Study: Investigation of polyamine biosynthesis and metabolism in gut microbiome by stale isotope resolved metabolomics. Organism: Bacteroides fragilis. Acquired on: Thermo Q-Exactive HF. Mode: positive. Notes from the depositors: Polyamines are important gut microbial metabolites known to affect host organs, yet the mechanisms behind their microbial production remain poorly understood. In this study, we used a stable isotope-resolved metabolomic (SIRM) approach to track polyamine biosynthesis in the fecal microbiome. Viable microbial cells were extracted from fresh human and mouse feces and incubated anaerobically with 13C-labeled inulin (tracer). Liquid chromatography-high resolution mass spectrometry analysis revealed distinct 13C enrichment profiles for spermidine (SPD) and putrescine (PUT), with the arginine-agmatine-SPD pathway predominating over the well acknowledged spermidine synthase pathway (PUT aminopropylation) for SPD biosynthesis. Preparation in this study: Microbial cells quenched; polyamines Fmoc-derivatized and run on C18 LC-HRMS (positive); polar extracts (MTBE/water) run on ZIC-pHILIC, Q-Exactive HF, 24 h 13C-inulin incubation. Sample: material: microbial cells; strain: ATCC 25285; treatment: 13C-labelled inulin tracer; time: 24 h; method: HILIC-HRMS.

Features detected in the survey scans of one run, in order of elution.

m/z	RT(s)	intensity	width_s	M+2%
214.1413	1033	2.6e5	2	-
74.0970	1034	5.3e5	4	-
112.0871	1035	6.4e5	1	-
175.1102	1035	2.4e5	12	-
214.1200	1036	3.0e5	16	-
114.0915	1037	7.1e5	8	-
214.1417	1037	2.5e5	9	-
271.1510	1037	2.7e6	36	-
84.0813	1037	8.2e5	5	-
131.0815	1037	3.5e5	24	-
112.0871	1038	7.2e5	3	-
111.0919	1038	3.8e5	46	-
320.1714	1039	9.3e5	41	-
272.1546	1039	3.1e5	30	-
127.0979	1040	1.6e6	2	-
60.0451	1042	2.4e5	35	-
127.0978	1042	1.4e6	3	-
128.0706	1042	6.1e5	6	-
113.1075	1042	3.8e5	55	-
74.0970	1042	5.5e5	5	-
101.0794	1043	5.0e5	9	-
84.0813	1044	6.9e5	8	-
127.0979	1045	1.2e6	3	-
114.0915	1045	6.3e5	3	-
113.1075	1046	3.2e5	2	-
114.0915	1047	6.3e5	4	-
116.0708	1047	3.3e5	5	-
202.1296	1047	3.0e5	25	-
74.0970	1048	5.3e5	3	-
84.0813	1049	5.9e5	1	-
89.0795	1049	3.1e5	3	-
128.0707	1049	4.8e5	4	-
114.0918	1050	5.8e5	2	-
127.0979	1050	9.0e5	2	-
84.0813	1050	6.2e5	2	-
111.0919	1050	3.5e5	12	-
116.0708	1050	3.1e5	2	-
113.1075	1051	3.3e5	4	-
89.0795	1051	3.1e5	6	-
128.0707	1052	4.6e5	3	-
